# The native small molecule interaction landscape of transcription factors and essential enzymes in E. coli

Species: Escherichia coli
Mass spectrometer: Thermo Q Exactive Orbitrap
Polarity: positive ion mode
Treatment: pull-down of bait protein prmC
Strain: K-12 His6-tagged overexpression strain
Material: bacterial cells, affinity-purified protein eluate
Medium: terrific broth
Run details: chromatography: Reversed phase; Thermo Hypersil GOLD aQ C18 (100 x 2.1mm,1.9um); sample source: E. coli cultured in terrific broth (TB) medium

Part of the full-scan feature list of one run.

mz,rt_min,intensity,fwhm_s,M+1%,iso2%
146.153,3.15,5.5e4,24,-,-
513.963,3.15,4.4e4,14,-,-
262.042,3.17,3.9e4,15,-,-
233.043,3.17,3.6e4,13,-,-
396.847,3.17,3.6e4,8,-,-
279.264,3.19,3.4e4,27,-,-
139.987,3.21,5.7e4,23,-,-
118.259,3.21,3.6e4,6,-,-
226.904,3.23,4.6e4,12,-,-
203.243,3.27,9.4e4,23,-,-
217.084,3.27,3.9e4,14,-,-
404.179,3.27,3.0e4,12,-,-
118.020,3.27,2.3e4,8,-,-
134.117,3.30,3.5e4,9,-,-
187.113,3.30,3.2e4,14,-,-
367.148,3.32,4.2e4,12,-,-
160.133,3.36,8.2e4,26,-,-
341.995,3.36,3.5e4,8,-,-
372.285,3.42,7.8e4,18,-,-
224.257,3.45,3.7e4,26,-,-
235.140,3.49,7.2e4,33,-,-
178.158,3.49,5.9e4,6,-,-
192.052,3.51,5.0e4,27,-,-
194.117,3.53,3.9e4,10,-,-
262.042,3.53,2.9e4,8,-,-
575.111,3.55,7.2e4,132,-,-
118.093,3.57,3.4e4,14,-,-
184.888,3.59,3.7e4,9,-,-
187.113,3.59,3.6e4,15,-,-
200.219,3.62,7.8e4,44,-,-
132.138,3.62,6.6e4,118,-,-
144.138,3.64,6.3e4,69,-,-
367.148,3.64,5.9e4,10,-,-
329.245,3.64,4.8e4,58,-,-
117.986,3.64,4.4e4,45,-,-
709.185,3.66,6.1e4,156,-,-
186.911,3.70,4.7e4,50,-,-
381.190,3.72,5.6e4,8,-,-
252.119,3.74,7.2e4,8,-,-
203.240,3.74,6.6e4,18,-,-
341.996,3.81,3.6e4,12,-,-
203.243,3.83,8.2e4,35,-,-
375.267,3.83,4.6e4,8,-,-
164.143,3.85,4.7e4,10,-,-
372.285,3.85,3.9e4,17,-,-
146.153,3.85,3.8e4,6,-,-
226.904,3.87,4.2e4,17,-,-
118.020,3.89,3.4e4,15,-,-
159.149,3.91,3.4e4,22,-,-
309.168,3.94,3.2e4,10,-,-
192.052,3.96,5.2e4,20,-,-
404.179,3.96,5.2e4,17,-,-
199.073,3.98,6.0e4,23,-,-
181.130,3.98,4.0e4,23,-,-
326.053,4.04,9.4e4,77,-,-
184.888,4.04,5.0e4,31,-,-
459.111,4.06,4.8e4,12,-,-
317.218,4.13,4.6e4,14,-,-
181.100,4.15,8.0e4,31,-,-
381.190,4.15,5.7e4,23,-,-
603.952,4.15,5.2e4,24,-,-
139.988,4.15,4.3e4,19,-,-
470.151,4.15,3.3e4,8,-,-
302.034,4.17,7.2e4,52,-,-
290.883,4.21,5.1e4,8,-,-
319.167,4.21,4.9e4,13,-,-
204.251,4.23,6.3e4,12,-,-
202.216,4.26,5.0e4,17,-,-
240.221,4.26,4.9e4,14,-,-
184.919,4.28,3.6e4,10,-,-
295.237,4.30,5.4e4,8,-,-
265.137,4.32,8.3e4,13,-,-
659.093,4.32,2.9e4,10,-,-
362.194,4.36,4.9e4,14,-,-
364.187,4.38,5.8e4,51,-,-
117.986,4.38,4.2e4,15,-,-
553.129,4.41,8.2e4,102,-,-
341.995,4.41,5.1e4,32,-,-
184.888,4.41,4.5e4,17,-,-
226.904,4.41,4.3e4,20,-,-
169.133,4.43,5.0e4,10,-,-
232.087,4.43,4.1e4,19,-,-
158.985,4.43,3.1e4,18,-,-
204.251,4.45,5.6e4,12,-,-
340.881,4.45,4.9e4,24,-,-
265.367,4.47,8.3e4,12,-,-
164.929,4.47,5.5e4,35,-,-
137.115,4.49,6.4e4,106,-,-
509.140,4.53,7.4e4,58,-,-
235.336,4.53,5.2e4,10,-,-
202.216,4.53,3.7e4,18,-,-
279.263,4.55,4.2e4,14,-,-
192.052,4.55,3.4e4,12,-,-
370.042,4.58,4.3e4,26,-,-
531.148,4.60,8.4e4,78,-,-
132.138,4.60,5.2e4,14,-,-
105.131,4.60,3.8e4,18,-,-
152.070,4.62,6.2e4,22,-,-
117.986,4.62,3.9e4,29,-,-
224.257,4.66,3.3e4,27,-,-
240.221,4.72,5.5e4,23,-,-
181.100,4.72,5.3e4,13,-,-
118.225,4.72,3.2e4,15,-,-
324.169,4.75,5.4e4,23,-,-
292.180,4.77,6.4e4,115,-,-
399.159,4.81,3.5e4,11,-,-
404.179,4.89,5.6e4,45,-,-
242.284,4.92,4.1e4,17,-,-
196.070,4.94,4.9e4,8,-,-
158.985,4.94,4.6e4,11,-,-
367.148,4.96,5.6e4,33,-,-
241.230,4.96,4.9e4,15,-,-
202.216,4.98,6.3e4,14,-,-
709.184,4.98,5.3e4,20,-,-
192.174,5.00,7.0e4,10,-,-
255.219,5.00,4.2e4,9,-,-
419.118,5.02,4.7e4,17,-,-
265.129,5.11,9.8e4,31,-,-
377.178,5.13,7.1e4,43,-,-
342.197,5.13,5.4e4,27,-,-
317.218,5.13,4.6e4,19,-,-
118.152,5.15,5.0e4,10,-,-
204.250,5.17,6.4e4,14,-,-
121.130,5.17,5.0e4,11,-,-
266.172,5.21,7.2e4,8,-,-
514.252,5.23,5.2e4,20,-,-
317.210,5.28,5.8e4,48,-,-
118.020,5.28,3.6e4,17,-,-
293.243,5.30,7.9e4,23,-,-
419.118,5.30,6.0e4,20,-,-
265.136,5.32,9.8e4,15,-,-
224.881,5.38,4.0e4,11,-,-
366.149,5.40,9.0e4,41,-,-
459.111,5.40,7.2e4,20,-,-
329.246,5.43,5.9e4,87,-,-
180.101,5.45,5.3e4,8,-,-
184.888,5.51,4.2e4,17,-,-
265.366,5.55,9.5e4,10,-,-
364.186,5.55,4.9e4,20,-,-
363.147,5.57,7.7e4,32,-,-
218.189,5.60,7.7e4,19,-,-
118.259,5.60,5.5e4,73,-,-
137.115,5.60,4.9e4,18,-,-
259.226,5.62,5.8e4,14,-,-
497.988,5.62,5.6e4,24,-,-
326.053,5.64,7.7e4,47,-,-
156.990,5.64,5.7e4,5,-,-
877.818,5.64,5.4e4,120,-,-
202.216,5.64,5.0e4,19,-,-
377.178,5.64,3.7e4,9,-,-
509.140,5.66,7.9e4,28,-,-
432.017,5.66,7.2e4,29,-,-
341.995,5.66,6.2e4,51,-,-
352.032,5.66,5.3e4,9,-,-
553.129,5.68,7.4e4,18,-,-
563.960,5.70,4.1e4,9,-,-
525.083,5.72,7.0e4,39,-,-
404.179,5.74,5.1e4,18,-,-
255.219,5.74,5.0e4,13,-,-
208.938,5.76,7.0e4,32,-,-
241.230,5.76,5.4e4,10,-,-
144.927,5.79,8.8e4,32,-,-
118.151,5.79,7.5e4,11,-,-
197.164,5.81,5.8e4,11,-,-
531.147,5.83,6.7e4,13,-,-
179.162,5.83,5.4e4,17,-,-
392.024,5.85,8.3e4,32,-,-
196.070,5.89,4.4e4,18,-,-
118.020,5.89,4.0e4,11,-,-
156.078,5.91,9.1e4,22,-,-
120.138,5.91,8.2e4,113,-,-
366.149,5.91,5.8e4,6,-,-
425.376,5.91,4.5e4,17,-,-
181.130,5.96,9.3e4,43,-,-
459.110,5.98,7.8e4,22,-,-
181.100,6.00,4.7e4,37,-,-
287.232,6.02,7.9e4,5,-,-
342.197,6.13,7.9e4,49,-,-
132.138,6.15,6.3e4,11,-,-
324.169,6.17,7.9e4,16,-,-
180.101,6.23,5.7e4,30,-,-
152.070,6.27,6.7e4,19,-,-
164.143,6.31,4.9e4,21,-,-
298.215,6.36,8.5e4,9,-,-
156.078,6.40,5.9e4,9,-,-
516.315,6.40,5.6e4,18,-,-
118.260,6.42,5.1e4,7,-,-
118.094,6.44,8.8e4,14,-,-
1067.416,6.44,8.4e4,289,-,-
877.818,6.44,6.7e4,26,-,-
400.110,6.46,8.5e4,15,-,-
329.246,6.46,6.1e4,14,-,-
426.379,6.46,5.8e4,5,-,-
363.131,6.48,7.2e4,13,-,-
536.234,6.50,7.2e4,11,-,-
445.125,6.58,8.3e4,22,-,-
218.189,6.63,9.1e4,39,-,-
118.152,6.63,7.8e4,6,-,-
121.130,6.63,4.9e4,9,-,-
397.111,6.65,7.1e4,15,-,-
